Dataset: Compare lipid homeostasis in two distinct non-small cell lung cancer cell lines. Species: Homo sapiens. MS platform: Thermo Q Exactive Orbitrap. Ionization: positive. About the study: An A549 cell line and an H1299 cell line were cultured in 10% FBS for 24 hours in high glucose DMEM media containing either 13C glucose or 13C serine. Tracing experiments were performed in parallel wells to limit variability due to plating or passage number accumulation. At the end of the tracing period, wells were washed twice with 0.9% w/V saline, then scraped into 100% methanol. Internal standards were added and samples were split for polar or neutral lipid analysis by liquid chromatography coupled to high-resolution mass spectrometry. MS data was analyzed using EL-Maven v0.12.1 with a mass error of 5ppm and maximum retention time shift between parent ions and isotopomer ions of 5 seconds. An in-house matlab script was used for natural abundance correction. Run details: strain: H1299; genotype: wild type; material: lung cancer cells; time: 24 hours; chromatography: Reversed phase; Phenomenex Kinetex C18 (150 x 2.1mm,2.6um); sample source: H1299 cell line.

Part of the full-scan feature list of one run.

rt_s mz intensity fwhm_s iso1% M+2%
751 817.598 3.7e6 6 68 78
752 516.426 4.4e6 5 31 5
753 718.538 1.0e7 7 44 16
753 812.544 9.4e6 8 47 17
753 808.569 8.0e6 7 38 17
753 721.548 7.5e6 6 44 15
753 729.575 4.6e6 5 - -
753 731.581 4.4e6 6 59 62
753 728.572 4.0e6 6 - -
753 730.578 4.0e6 6 - -
753 727.568 3.3e6 6 - -
755 793.597 4.2e6 5 71 79
755 792.594 3.6e6 5 - -
755 790.587 3.6e6 5 - -
756 723.569 5.3e7 5 43 10
756 783.564 1.1e7 6 44 19
756 791.591 3.9e6 5 - -
756 756.553 1.4e7 5 49 16
756 759.563 1.2e7 7 43 19
756 769.597 4.7e6 5 65 75
756 767.590 4.3e6 5 - -
756 766.587 3.4e6 5 - -
757 768.594 3.9e6 5 - -
758 781.575 8.7e6 8 43 9
758 776.543 4.9e6 10 - -
758 681.522 8.5e6 6 41 12
758 729.661 3.5e6 6 35 42
759 738.506 4.5e6 6 46 14
759 1406.143 3.2e6 4 92 40
760 703.575 4.4e8 6 44 13
760 713.608 6.4e7 6 51 83
760 711.601 5.7e7 6 56 -
760 709.594 3.7e7 6 63 -
760 717.621 3.1e7 6 40 49
760 707.588 1.9e7 6 60 -
760 723.641 1.2e7 6 51 82
760 725.556 1.1e7 6 43 -
760 727.654 6.6e6 6 50 -
760 596.566 1.8e7 5 41 8
760 721.634 1.1e7 6 64 -
760 785.606 3.4e6 5 48 13
761 632.560 3.8e6 7 46 -
762 629.550 4.3e6 7 45 -
763 688.582 8.7e6 5 39 18
763 698.616 4.1e6 5 51 68
763 706.589 2.0e7 8 - -
763 700.573 1.5e7 5 46 9
763 682.562 6.2e6 5 43 11
763 854.569 5.5e6 6 50 16
763 748.567 3.2e6 11 56 29
765 646.582 3.7e6 6 46 13
765 747.564 6.6e6 11 - -
765 735.635 5.2e6 6 25 -
766 706.539 5.8e7 6 43 19
766 716.572 4.6e7 7 - -
766 717.575 4.3e7 6 - -
766 719.582 4.1e7 6 71 82
766 718.578 4.0e7 7 - -
766 714.565 3.6e7 7 - -
766 715.569 3.5e7 6 - -
766 727.608 3.1e7 6 73 92
766 725.601 2.8e7 6 - -
766 723.595 2.7e7 6 - -
766 726.605 2.4e7 6 - -
766 709.549 2.4e7 6 - -
766 712.559 2.3e7 6 - -
766 724.598 2.2e7 7 - -
766 731.621 2.0e7 6 51 58
766 713.562 2.0e7 6 - -
766 780.554 1.9e7 7 46 16
766 710.552 1.8e7 6 64 -
766 793.597 5.6e6 7 62 74
766 792.594 4.2e6 7 - -
766 790.587 3.6e6 7 - -
766 791.590 4.0e6 8 - -
767 681.577 3.8e6 6 43 10
767 814.559 1.2e7 9 49 26
767 830.569 7.4e6 9 53 15
769 536.165 1.1e7 5 36 21
770 744.554 8.1e6 11 44 -
770 768.554 3.2e6 6 44 -
770 624.614 3.4e6 5 - -
770 612.573 3.1e6 5 - -
771 616.587 5.9e6 5 - -
771 608.560 2.2e7 5 44 -
771 605.550 1.5e7 7 44 -
771 610.567 1.0e7 5 41 -
771 618.594 8.1e6 5 - -
771 620.600 7.9e6 5 63 -
771 622.607 6.3e6 5 48 -
771 619.597 6.0e6 5 - -
771 607.557 5.7e6 5 - -
771 617.590 5.5e6 5 - -
771 614.580 3.9e6 5 - -
772 525.537 7.4e7 4 37 6
772 738.647 5.7e7 4 44 9
772 543.547 4.3e7 4 35 6
772 813.770 1.1e7 7 52 15
772 729.591 1.1e7 4 45 17
772 524.531 6.0e6 4 - -
772 615.584 4.4e6 5 - -
772 834.584 4.0e6 5 42 21
772 868.590 4.0e6 5 55 59
772 565.529 3.5e6 4 39 8
772 818.570 3.5e6 5 61 28
772 542.541 3.2e6 4 - -
772 880.585 3.1e6 5 64 17
772 806.569 2.8e7 6 47 24
772 782.569 1.9e7 5 - -
772 785.579 1.2e7 5 44 24
772 625.551 4.2e6 5 42 12
773 809.579 2.3e7 5 47 29
775 753.623 4.6e7 7 - -
775 759.643 2.9e7 7 53 57
775 802.599 7.7e6 9 78 -
775 1490.188 3.3e6 5 82 76
776 732.554 1.9e8 9 45 19
776 745.597 1.2e8 8 68 79
776 743.591 1.2e8 8 - -
776 735.564 1.1e8 9 54 31
776 744.594 1.1e8 8 - -
776 742.587 1.0e8 8 - -
776 790.559 8.9e7 10 48 23
776 741.584 8.1e7 8 - -
776 740.581 7.5e7 8 - -
776 749.610 6.7e7 7 61 68
776 755.630 5.0e7 7 72 81
776 738.574 4.6e7 8 - -
776 739.578 4.5e7 8 - -
776 754.627 3.9e7 7 - -
776 752.620 3.6e7 7 - -
776 763.657 5.8e6 7 27 26
776 801.596 5.2e6 9 - -
776 793.569 1.7e7 9 56 39
776 812.541 3.5e6 10 - -
777 798.585 6.5e6 9 70 -
777 804.606 5.8e6 9 77 56
777 797.581 5.7e6 9 - -
778 800.592 6.0e6 10 - -
778 764.522 5.9e6 7 - -
779 705.591 2.1e7 6 45 13
779 770.570 3.9e6 9 53 26
780 856.585 4.5e6 9 56 25
780 690.507 1.1e7 7 39 11
780 754.536 3.6e6 9 - -
780 773.581 3.2e6 9 43 22
782 651.567 1.1e7 6 38 8
782 840.575 7.9e6 8 52 28
782 717.590 7.7e6 6 48 16
784 779.639 1.7e7 7 - -
784 789.673 3.9e6 6 37 37
785 761.580 1.6e8 10 48 33
785 771.613 8.2e7 9 72 87
785 769.606 6.8e7 10 - -
785 770.609 6.4e7 10 - -
785 768.603 5.7e7 10 - -
785 775.626 4.6e7 7 51 55
785 760.576 4.5e7 10 - -
785 767.600 4.4e7 10 - -
785 766.596 4.0e7 10 - -
785 809.579 2.4e7 7 - -
785 781.646 1.7e7 6 68 91
785 819.613 1.4e7 7 - -
785 780.643 1.4e7 7 - -
785 785.659 1.2e7 6 64 67
785 821.619 1.2e7 7 - -
785 818.609 1.0e7 6 - -
785 823.626 6.3e6 7 37 26
785 780.551 4.0e6 13 - -
785 815.599 7.5e6 7 - -
786 814.596 5.9e6 6 - -
786 806.569 4.7e7 6 49 -
786 817.606 1.2e7 6 - -
786 810.582 1.2e7 7 - -
786 820.616 1.0e7 6 - -
786 816.603 9.6e6 6 - -
786 822.622 5.7e6 7 - -
786 813.592 3.9e6 5 - -
786 812.589 3.9e6 6 - -
788 726.556 4.7e6 5 72 91
788 724.549 3.7e6 5 - -
788 729.566 3.5e6 5 - -
788 716.523 2.6e7 8 40 18
788 720.554 1.4e7 5 36 18
788 764.523 9.7e6 6 49 15
788 719.533 6.4e6 7 51 27
788 723.564 4.9e6 6 46 56
788 764.561 3.8e6 5 51 -
788 730.588 3.7e6 5 - -
788 767.533 3.4e6 5 55 23
788 733.596 3.4e6 5 67 81
789 794.610 2.6e7 6 - -
790 758.570 1.8e8 11 46 -
790 782.570 1.2e8 6 48 15
790 785.579 5.1e7 6 51 -
790 795.613 3.2e7 6 71 83
790 793.606 2.7e7 6 - -
790 792.603 2.3e7 6 - -
790 791.600 1.8e7 6 - -
790 790.596 1.5e7 6 - -
